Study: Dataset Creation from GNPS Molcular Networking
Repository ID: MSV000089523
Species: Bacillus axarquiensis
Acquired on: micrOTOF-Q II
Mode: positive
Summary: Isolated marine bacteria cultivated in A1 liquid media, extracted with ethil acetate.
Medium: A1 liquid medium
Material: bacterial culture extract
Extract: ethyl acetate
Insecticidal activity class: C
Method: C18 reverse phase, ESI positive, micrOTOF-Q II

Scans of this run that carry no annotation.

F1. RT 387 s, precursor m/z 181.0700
n m/z Intensität
1 91.050 48
2 93.067 12
3 94.058 100
4 95.062 7
5 97.995 16
6 99.124 7
7 100.016 14
8 103.060 17
9 104.048 14
10 105.061 14
11 107.056 10
12 108.047 25
13 109.040 3
14 110.073 23
15 113.069 11
16 115.055 10
17 117.055 19
18 121.065 64
19 126.115 3
20 129.090 4
21 131.058 13
22 132.058 14
23 132.841 8
24 139.993 14
25 144.074 13
26 152.068 16
27 153.054 7
28 168.070 17

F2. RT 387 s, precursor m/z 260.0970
n m/z Intensität
1 91.053 26
2 95.081 15
3 101.028 30
4 103.053 26
5 104.087 25
6 105.068 39
7 107.047 8
8 110.053 26
9 115.052 99
10 115.952 13
11 116.048 37
12 117.065 43
13 118.065 34
14 119.043 28
15 120.077 19
16 122.076 27
17 129.060 27
18 130.068 16
19 132.121 19
20 136.086 26
21 143.074 100
22 154.088 23
23 160.109 37
24 171.140 30
25 174.157 19
26 176.102 10
27 181.066 28
28 258.132 23

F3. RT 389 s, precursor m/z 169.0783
n m/z Intensität
1 89.035 4
2 113.039 5
3 114.047 5
4 115.053 100
5 116.055 17
6 117.054 3
7 140.050 6
8 141.057 7
9 169.077 17

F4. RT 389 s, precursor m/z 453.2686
n m/z Intensität
1 86.056 11
2 91.049 2
3 94.063 6
4 96.037 6
5 97.064 5
6 107.057 3
7 108.056 3
8 110.083 4
9 111.090 29
10 113.069 5
11 114.081 100
12 116.070 4
13 124.108 78
14 125.107 11
15 126.127 12
16 136.108 35
17 138.072 5
18 141.065 4
19 143.085 4
20 144.081 2
21 153.140 35
22 154.130 5
23 163.137 3
24 181.130 6
25 227.142 51
26 228.136 9
27 228.260 3
28 435.215 2

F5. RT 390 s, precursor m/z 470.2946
n m/z Intensität
1 111.109 26
2 114.077 19
3 123.093 24
4 124.119 33
5 125.115 24
6 130.068 100
7 169.106 23
8 227.131 44
9 266.130 24
10 279.038 26
11 280.052 25
12 282.991 27
13 286.054 20
14 295.071 18
15 296.154 22
16 298.117 24
17 310.130 25
18 317.079 28
19 340.082 31
20 342.140 18
21 343.092 38
22 347.121 22
23 360.049 28
24 385.236 22
25 417.259 24
26 436.092 21
27 451.138 32
28 468.174 37

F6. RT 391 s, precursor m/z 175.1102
n m/z Intensität
1 46.981 5
2 86.091 22
3 89.033 14
4 96.048 15
5 99.009 19
6 102.050 8
7 103.049 100
8 103.876 4
9 104.062 15
10 106.044 16
11 112.017 10
12 113.039 15
13 117.052 31
14 118.089 16
15 128.054 10
16 130.072 76
17 131.065 14
18 133.926 3
19 146.057 17
20 147.081 17
21 158.054 15

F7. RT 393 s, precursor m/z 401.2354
n m/z Intensität
1 96.051 7
2 97.022 7
3 106.052 7
4 111.041 11
5 114.052 8
6 115.081 10
7 124.069 7
8 129.100 48
9 132.099 100
10 159.060 6
11 175.114 10
12 227.142 13
13 270.064 8
14 270.168 7
15 282.995 6
16 288.094 8
17 289.999 7
18 294.076 6
19 339.097 8
20 340.141 6
21 359.168 8
22 380.697 7
23 381.172 6
24 383.098 8
25 384.140 9
26 385.159 11
27 399.165 24
28 399.322 13

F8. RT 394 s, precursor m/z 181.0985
n m/z Intensität
1 92.042 2
2 93.055 5
3 94.061 14
4 95.058 8
5 96.071 3
6 104.055 2
7 105.049 5
8 106.055 10
9 107.062 18
10 108.068 12
11 109.076 19
12 118.058 2
13 119.059 11
14 120.066 7
15 121.076 49
16 122.082 38
17 123.077 6
18 133.072 4
19 134.080 2
20 135.090 100
21 136.095 28
22 163.080 7
23 181.100 5

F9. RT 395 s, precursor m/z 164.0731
n m/z Intensität
1 89.034 12
2 91.055 16
3 93.051 21
4 94.029 7
5 95.036 100
6 96.035 32
7 103.052 22
8 104.038 7
9 105.065 44
10 106.061 10
11 107.065 6
12 108.059 11
13 115.054 21
14 117.051 12
15 119.074 4
16 120.045 31
17 121.051 33
18 122.066 5
19 134.056 11
20 135.062 5
21 136.079 27
22 139.857 3
23 146.059 9
24 149.047 20
25 149.119 9
26 150.046 10

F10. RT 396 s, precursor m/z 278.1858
n m/z Intensität
1 95.050 14
2 96.049 21
3 99.038 100
4 101.021 22
5 102.086 22
6 103.064 44
7 105.058 16
8 108.044 23
9 109.097 22
10 111.033 23
11 115.044 25
12 121.026 12
13 122.065 23
14 123.113 71
15 126.036 18
16 127.031 21
17 128.070 13
18 130.103 12
19 136.075 20
20 150.031 13
21 156.062 18
22 163.054 20
23 184.094 16
24 258.161 27
25 259.102 23
26 261.135 17
27 262.098 43
28 276.136 59

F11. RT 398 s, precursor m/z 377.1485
n m/z Intensität
1 98.058 2
2 110.060 3
3 112.064 3
4 119.054 3
5 122.079 3
6 123.085 4
7 130.064 29
8 133.062 3
9 134.063 2
10 158.062 14
11 159.073 3
12 163.010 3
13 168.079 3
14 202.062 3
15 269.146 3
16 283.101 2
17 284.120 3
18 313.090 2
19 313.206 3
20 318.115 3
21 321.180 3
22 325.105 2
23 328.110 3
24 340.117 3
25 359.157 8
26 361.112 5
27 375.149 16
28 377.147 100

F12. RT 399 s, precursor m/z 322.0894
n m/z Intensität
1 94.071 6
2 100.071 7
3 103.051 8
4 107.050 5
5 108.052 9
6 110.034 6
7 118.061 6
8 120.076 7
9 121.076 6
10 123.078 100
11 124.072 12
12 129.067 6
13 130.064 23
14 136.039 6
15 136.090 5
16 143.076 7
17 153.039 7
18 258.079 7
19 262.087 9
20 265.053 8
21 274.116 6
22 289.103 6
23 290.106 8
24 303.079 9
25 304.108 12
26 305.119 8
27 306.121 17
28 320.170 34

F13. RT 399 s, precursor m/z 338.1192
n m/z Intensität
1 95.048 11
2 97.023 12
3 100.072 9
4 105.070 9
5 109.054 16
6 123.084 26
7 126.090 9
8 130.064 15
9 131.075 9
10 137.043 9
11 145.045 11
12 149.073 10
13 151.100 8
14 158.067 10
15 265.116 11
16 266.065 11
17 272.097 16
18 282.103 10
19 291.128 11
20 294.146 9
21 307.168 9
22 309.110 9
23 312.122 10
24 319.264 11
25 320.112 14
26 321.133 15
27 336.126 17
28 338.123 100

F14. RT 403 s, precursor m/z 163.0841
n m/z Intensität
1 93.049 20
2 95.034 19
3 103.052 43
4 104.966 3
5 105.068 100
6 106.070 15
7 107.096 12
8 109.050 10
9 109.871 5
10 112.039 12
11 120.043 31
12 122.120 13
13 131.086 11
14 133.057 11
15 134.067 12
16 135.070 4
17 136.096 14

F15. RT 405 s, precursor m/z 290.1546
n m/z Intensität
1 95.044 13
2 96.040 12
3 97.034 14
4 103.051 65
5 104.048 30
6 109.080 15
7 110.105 11
8 111.081 14
9 112.108 14
10 115.052 16
11 119.037 21
12 122.064 14
13 123.038 11
14 125.062 12
15 130.063 100
16 132.071 15
17 133.974 11
18 136.059 39
19 145.056 12
20 157.079 13
21 158.059 15
22 175.081 19
23 232.888 13
24 257.087 13
25 260.104 15
26 262.150 11
27 273.119 24
28 288.099 15

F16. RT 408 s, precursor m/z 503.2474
n m/z Intensität
1 114.049 2
2 120.080 29
3 121.078 2
4 261.124 100
5 262.125 13
6 263.136 4

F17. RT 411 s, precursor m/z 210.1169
n m/z Intensität
1 91.050 100
2 92.055 8
3 95.048 15
4 102.038 2
5 103.055 4
6 107.049 22
7 108.059 9
8 115.051 4
9 118.040 4
10 119.049 46
11 120.047 7
12 123.075 4
13 136.054 10
14 137.062 2
15 151.077 88
16 152.080 7
17 163.119 2

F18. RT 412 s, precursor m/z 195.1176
n m/z Intensität
1 93.056 6
2 94.061 65
3 95.062 5
4 104.046 5
5 105.046 7
6 106.056 14
7 107.060 21
8 108.075 18
9 109.074 22
10 110.084 9
11 115.054 4
12 118.060 12
13 119.068 5
14 120.081 5
15 121.076 26
16 122.089 11
17 123.096 6
18 124.070 5
19 132.068 6
20 134.094 6
21 135.091 100
22 136.096 33
23 137.104 8
24 147.087 7
25 149.109 57
26 150.114 21
27 177.110 6
28 195.116 14

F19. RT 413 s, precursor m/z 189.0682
n m/z Intensität
1 89.036 65
2 90.037 13
3 92.044 6
4 93.045 3
5 94.063 9
6 97.061 8
7 104.054 9
8 105.027 11
9 107.042 8
10 108.047 6
11 115.038 7
12 116.047 100
13 117.062 11
14 118.050 12
15 120.072 5
16 121.972 3
17 129.067 8
18 130.041 13
19 134.067 14
20 149.145 7
21 157.070 7
22 172.031 16
23 187.121 10

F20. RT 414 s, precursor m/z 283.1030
n m/z Intensität
1 91.047 7
2 96.041 4
3 105.861 4
4 106.037 12
5 108.039 4
6 110.055 5
7 115.059 7
8 115.978 5
9 119.058 4
10 121.023 10
11 122.059 4
12 123.082 7
13 125.065 4
14 129.106 5
15 133.105 4
16 139.038 4
17 143.062 4
18 147.105 5
19 166.057 4
20 182.073 5
21 185.078 6
22 256.075 4
23 265.118 10
24 266.124 4
25 267.114 100
26 268.112 5
27 269.054 4
28 281.095 11

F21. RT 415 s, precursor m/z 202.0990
n m/z Intensität
1 91.047 5
2 93.043 4
3 98.093 61
4 99.099 6
5 103.053 15
6 104.046 24
7 105.060 12
8 112.077 16
9 113.073 5
10 115.056 100
11 116.054 26
12 117.059 47
13 118.060 8
14 122.091 9
15 122.147 4
16 123.075 7
17 130.065 46
18 131.062 10
19 132.085 7
20 133.085 6
21 140.050 5
22 140.111 12
23 141.071 8
24 142.060 13
25 143.075 48
26 146.112 5
27 158.116 21
28 160.074 6

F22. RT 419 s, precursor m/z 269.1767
n m/z Intensität
1 93.059 7
2 95.065 7
3 97.071 19
4 98.988 8
5 102.082 6
6 104.053 6
7 106.069 6
8 109.071 9
9 110.089 16
10 111.092 100
11 112.093 7
12 115.050 21
13 117.056 6
14 120.072 8
15 121.067 6
16 122.078 5
17 123.088 9
18 124.078 16
19 125.067 9
20 137.103 28
21 139.129 12
22 140.045 8
23 144.036 7
24 144.095 7
25 155.064 6
26 169.097 6
27 253.091 15
28 267.114 24

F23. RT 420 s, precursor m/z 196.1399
n m/z Intensität
1 89.039 2
2 93.052 24
3 94.060 74
4 95.063 10
5 96.036 3
6 104.050 4
7 106.061 13
8 107.074 3
9 109.050 9
10 110.055 4
11 118.069 2
12 121.070 3
13 122.059 100
14 123.065 12
15 124.058 3
16 132.080 2
17 134.058 4
18 135.071 4
19 136.072 3
20 139.053 2
21 140.069 7
22 178.166 2

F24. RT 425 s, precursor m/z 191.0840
n m/z Intensität
1 91.049 51
2 92.044 38
3 94.029 27
4 96.065 33
5 102.036 72
6 103.044 100
7 104.045 43
8 105.032 57
9 106.029 13
10 107.063 42
11 108.041 25
12 111.067 79
13 115.049 77
14 120.044 22
15 130.042 78
16 132.076 73
17 146.074 72
18 173.078 66

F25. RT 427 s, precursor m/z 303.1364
n m/z Intensität
1 92.042 7
2 95.036 7
3 97.035 7
4 103.023 7
5 104.040 12
6 107.077 9
7 109.074 6
8 113.062 6
9 114.034 7
10 116.048 6
11 117.051 6
12 120.045 29
13 121.067 11
14 124.030 7
15 130.060 12
16 145.049 7
17 154.078 6
18 169.081 6
19 266.153 6
20 269.127 12
21 271.148 6
22 272.126 7
23 283.114 89
24 284.109 20
25 286.116 10
26 287.122 8
27 301.139 32
28 303.133 100

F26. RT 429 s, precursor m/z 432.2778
n m/z Intensität
1 133.085 34
2 177.108 4
3 265.166 2
4 283.174 5
5 327.210 5
6 371.227 13
7 372.213 4
8 414.090 2
9 415.253 100
10 416.255 24
11 430.194 4

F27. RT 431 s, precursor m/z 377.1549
n m/z Intensität
1 110.065 2
2 120.047 1
3 130.058 1
4 216.091 5
5 300.100 1
6 313.098 2
7 317.135 3
8 345.131 56
9 346.134 11
10 347.143 1
11 375.176 2
12 377.155 100

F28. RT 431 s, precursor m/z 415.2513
n m/z Intensität
1 103.052 61
2 107.051 55
3 121.057 61
4 172.072 57
5 197.981 68
6 247.132 53
7 253.116 71
8 256.099 51
9 257.111 52
10 272.114 72
11 277.075 75
12 279.196 65
13 282.116 100
14 284.146 75
15 296.137 64
16 300.147 52
17 308.109 64
18 314.166 75
19 352.137 51
20 353.146 52
21 357.102 68
22 363.119 69
23 373.191 68
24 374.226 53
25 377.112 56
26 381.119 57
27 396.085 64
28 413.193 51

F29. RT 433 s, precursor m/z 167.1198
n m/z Intensität
1 94.056 28
2 95.063 11
3 96.042 23
4 97.037 10
5 103.053 10
6 104.052 45
7 105.069 18
8 106.066 13
9 107.062 41
10 108.065 9
11 109.062 51
12 110.065 24
13 115.051 20
14 115.944 11
15 117.058 13
16 121.072 100
17 122.079 20
18 123.083 9
19 129.042 10
20 131.059 13
21 133.080 19
22 134.087 12
23 136.085 15
24 137.106 52
25 138.111 19
26 141.107 10
27 148.092 10
28 149.103 11

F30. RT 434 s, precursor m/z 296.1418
n m/z Intensität
1 91.058 3
2 93.075 3
3 95.085 2
4 103.050 10
5 104.052 5
6 105.060 2
7 108.034 3
8 115.061 3
9 118.061 9
10 119.071 3
11 120.079 5
12 123.073 6
13 127.050 2
14 128.070 3
15 146.066 3
16 183.097 3
17 253.134 3
18 263.080 3
19 264.111 3
20 267.107 3
21 268.108 3
22 269.150 3
23 277.114 2
24 278.127 4
25 279.111 100
26 280.106 39
27 281.198 2
28 296.140 54

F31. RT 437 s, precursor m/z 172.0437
n m/z Intensität
1 90.032 5
2 97.013 56
3 98.000 41
4 99.021 47
5 100.999 19
6 104.096 11
7 112.016 81
8 113.030 100
9 114.023 65
10 115.082 11
11 126.029 41
12 128.065 28
13 129.050 40
14 170.115 40

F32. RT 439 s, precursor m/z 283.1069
n m/z Intensität
1 101.022 7
2 103.052 9
3 106.083 12
4 108.057 8
5 114.043 9
6 118.043 7
7 121.061 8
8 126.058 7
9 128.039 9
10 130.065 12
11 135.089 11
12 136.048 6
13 139.081 7
14 140.045 11
15 144.074 7
16 166.042 7
17 167.055 6
18 169.074 10
19 172.036 7
20 180.127 7
21 215.118 8
22 241.099 7
23 263.094 83
24 264.087 100
25 265.097 17
26 267.116 34
27 270.089 9
28 281.121 13

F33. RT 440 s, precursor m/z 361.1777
n m/z Intensität
1 95.062 2
2 97.068 3
3 98.092 3
4 99.093 3
5 109.065 4
6 112.118 2
7 122.073 4
8 130.065 4
9 132.068 3
10 139.119 10
11 158.060 3
12 273.128 2
13 283.107 2
14 296.085 3
15 298.140 4
16 299.112 4
17 302.110 4
18 317.055 5
19 317.142 3
20 327.103 2
21 333.048 12
22 334.210 3
23 339.106 3
24 342.162 5
25 343.146 6
26 345.183 4
27 359.188 9
28 361.179 100

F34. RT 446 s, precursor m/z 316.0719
n m/z Intensität
1 115.051 2
2 167.060 5
3 169.078 3
4 270.088 31
5 271.091 6
6 283.109 100
7 284.110 23
8 285.117 3

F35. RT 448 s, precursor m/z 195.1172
n m/z Intensität
1 93.053 4
2 94.061 7
3 95.056 5
4 96.070 3
5 106.061 4
6 107.061 27
7 108.069 13
8 109.075 4
9 117.055 2
10 119.058 2
11 120.068 3
12 121.075 49
13 122.082 32
14 123.089 55
15 124.092 5
16 133.075 7
17 134.082 5
18 135.092 11
19 136.098 7
20 139.085 4
21 149.108 100
22 150.111 11
23 177.100 5

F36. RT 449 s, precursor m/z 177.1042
n m/z Intensität
1 78.032 21
2 85.886 26
3 94.062 22
4 103.045 24
5 105.031 21
6 107.066 32
7 116.051 43
8 120.014 8
9 121.079 40
10 124.038 18
11 130.059 59
12 133.050 17
13 135.063 19
14 146.131 21
15 149.107 100
16 150.110 17

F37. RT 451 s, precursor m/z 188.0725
n m/z Intensität
1 89.035 24
2 90.040 6
3 91.049 32
4 92.049 7
5 100.078 7
6 101.040 10
7 102.039 7
8 104.047 40
9 105.037 12
10 107.078 7
11 113.033 13
12 114.050 9
13 115.047 37
14 116.055 19
15 117.056 100
16 118.062 53
17 119.058 6
18 128.064 8
19 129.043 8
20 130.035 15
21 130.105 5
22 131.078 8
23 135.084 7
24 141.077 8
25 146.063 49
26 162.047 6
27 170.061 11
28 188.073 49

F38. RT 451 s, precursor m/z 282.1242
n m/z Intensität
1 94.028 24
2 103.049 65
3 106.065 56
4 108.052 20
5 115.054 33
6 118.065 45
7 121.059 26
8 129.104 20
9 130.072 54
10 131.059 26
11 134.094 21
12 143.947 19
13 166.076 22
14 174.914 83
15 183.780 21
16 222.092 21
17 240.259 23
18 249.137 29
19 255.143 20
20 262.094 100
21 263.118 76
22 265.103 24
23 266.208 19
24 267.131 35
25 268.114 22
26 269.117 26
27 280.119 25
28 282.122 75

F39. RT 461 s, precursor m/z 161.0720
n m/z Intensität
1 89.031 7
2 92.019 18
3 103.049 14
4 103.966 11
5 104.061 11
6 105.069 33
7 106.061 14
8 107.042 10
9 108.042 78
10 111.043 36
11 117.026 15
12 117.112 10
13 118.057 17
14 120.055 46
15 121.040 28
16 122.130 8
17 130.094 14
18 132.037 19
19 133.070 33
20 134.067 18
21 146.053 16
22 161.073 100

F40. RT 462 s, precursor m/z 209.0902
n m/z Intensität
1 91.051 6
2 93.064 3
3 98.056 6
4 102.042 9
5 103.052 100
6 104.055 9
7 107.055 2
8 109.096 2
9 117.060 2
10 118.059 3
11 120.079 66
12 121.081 10
13 131.049 2

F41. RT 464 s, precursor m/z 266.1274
n m/z Intensität
1 90.037 2
2 94.068 2
3 96.042 2
4 98.054 5
5 103.054 4
6 107.078 2
7 108.046 2
8 110.063 5
9 112.036 2
10 113.017 2
11 117.055 5
12 122.053 2
13 123.079 5
14 127.053 6
15 128.049 2
16 130.063 10
17 132.067 3
18 134.089 2
19 136.058 3
20 145.068 2
21 151.023 2
22 153.047 3
23 154.065 20
24 155.064 8
25 181.083 6
26 250.094 2
27 264.112 3
28 266.131 100

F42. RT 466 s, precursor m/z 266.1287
n m/z Intensität
1 96.079 4
2 103.051 6
3 104.046 7
4 108.067 7
5 110.052 3
6 112.091 3
7 114.087 5
8 115.052 4
9 116.042 5
10 117.053 5
11 120.081 7
12 121.075 3
13 122.060 15
14 123.076 9
15 128.052 6
16 129.059 3
17 130.067 4
18 153.060 4
19 154.062 33
20 155.064 11
21 156.075 3
22 161.082 3
23 166.055 4
24 174.094 4
25 181.081 11
26 252.068 4
27 262.087 4
28 266.129 100

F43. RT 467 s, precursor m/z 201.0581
n m/z Intensität
1 91.055 10
2 93.035 11
3 95.011 12
4 97.004 12
5 102.045 10
6 103.051 67
7 104.060 12
8 105.031 20
9 106.042 7
10 110.103 10
11 115.055 100
12 116.059 16
13 117.044 8
14 118.061 11
15 120.051 9
16 121.047 8
17 123.060 9
18 128.008 7
19 129.052 9
20 130.061 44
21 131.054 6
22 140.056 11
23 151.073 13
24 153.112 10
25 155.052 11
26 166.051 10
27 174.056 9
28 199.151 8

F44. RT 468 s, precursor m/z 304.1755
n m/z Intensität
1 92.047 22
2 97.035 18
3 103.056 15
4 117.064 17
5 123.074 22
6 124.045 23
7 135.029 16
8 136.054 59
9 137.044 31
10 143.110 22
11 145.077 22
12 158.110 18
13 161.067 19
14 258.119 28
15 259.137 31
16 260.125 16
17 271.143 17
18 273.107 19
19 274.088 22
20 278.222 18
21 284.119 39
22 285.124 100
23 286.112 24
24 287.099 23
25 288.138 35
26 289.132 29
27 290.093 23
28 302.116 32

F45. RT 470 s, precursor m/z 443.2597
n m/z Intensität
1 100.039 100
2 120.038 17
3 127.057 19
4 130.060 18
5 186.118 18
6 232.195 18
7 233.128 39
8 234.134 17
9 267.106 23
10 270.097 21
11 293.095 19
12 296.146 18
13 304.131 18
14 310.136 18
15 314.133 32
16 316.110 20
17 319.118 18
18 321.146 21
19 324.089 21
20 329.078 30
21 331.186 19
22 352.138 26
23 364.071 17
24 365.107 25
25 373.092 17
26 391.153 18
27 397.207 29
28 428.172 33

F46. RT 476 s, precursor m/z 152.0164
n m/z Intensität
1 44.961 7
2 93.026 35
3 94.039 25
4 95.053 73
5 97.005 85
6 98.067 8
7 99.049 42
8 105.872 16
9 106.984 25
10 109.080 26
11 110.090 17
12 111.032 27
13 113.071 7
14 119.036 27
15 125.001 36
16 131.147 6
17 133.998 59
18 135.036 38
19 138.074 100

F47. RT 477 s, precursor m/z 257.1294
n m/z Intensität
1 92.045 17
2 93.055 100
3 94.056 10
4 102.029 5
5 104.053 7
6 107.071 7
7 108.073 13
8 109.079 4
9 111.039 4
10 114.079 5
11 116.051 6
12 117.084 5
13 120.063 10
14 121.076 14
15 122.081 4
16 123.112 7
17 130.061 8
18 132.047 5
19 142.064 4
20 146.058 7
21 149.985 3
22 159.066 4
23 167.061 5
24 169.085 5
25 197.093 5
26 210.083 5
27 238.094 5
28 255.158 5

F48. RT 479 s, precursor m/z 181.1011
n m/z Intensität
1 92.048 13
2 93.049 43
3 94.050 25
4 95.077 10
5 97.047 8
6 101.045 11
7 104.047 8
8 105.059 10
9 106.052 16
10 107.059 44
11 108.070 32
12 109.071 8
13 110.000 12
14 112.045 8
15 114.038 7
16 118.060 9
17 119.057 55
18 120.067 100
19 121.076 64
20 122.082 10
21 123.066 8
22 125.086 7
23 134.096 8
24 135.091 74
25 136.095 21
26 140.054 9
27 154.064 9
28 179.147 9

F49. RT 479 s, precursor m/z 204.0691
n m/z Intensität
1 89.034 27
2 90.014 3
3 91.054 3
4 95.040 2
5 100.017 6
6 102.043 5
7 103.051 10
8 104.052 4
9 105.069 10
10 107.060 3
11 116.048 100
12 117.053 18
13 117.896 3
14 119.059 4
15 120.042 5
16 123.104 2
17 129.045 4
18 130.059 8
19 131.064 5
20 133.065 3
21 134.057 4
22 135.050 4
23 144.039 8
24 157.080 8
25 161.044 3
26 162.092 6
27 163.060 4
28 190.045 4

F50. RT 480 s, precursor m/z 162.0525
n m/z Intensität
1 93.971 4
2 95.022 20
3 103.052 29
4 105.070 100
5 119.050 14
6 120.062 8
7 124.037 17
8 135.077 14

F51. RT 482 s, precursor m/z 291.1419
n m/z Intensität
1 91.046 10
2 95.026 11
3 98.086 9
4 99.030 9
5 102.058 8
6 104.044 11
7 105.042 100
8 106.039 13
9 107.073 10
10 108.079 12
11 113.038 11
12 115.063 9
13 119.036 8
14 123.045 66
15 125.098 12
16 130.070 19
17 132.053 96
18 133.069 11
19 137.042 12
20 160.053 23
21 169.079 12
22 252.079 8
23 269.142 9
24 271.121 11
25 272.176 12
26 273.105 16
27 274.150 18
28 289.171 18
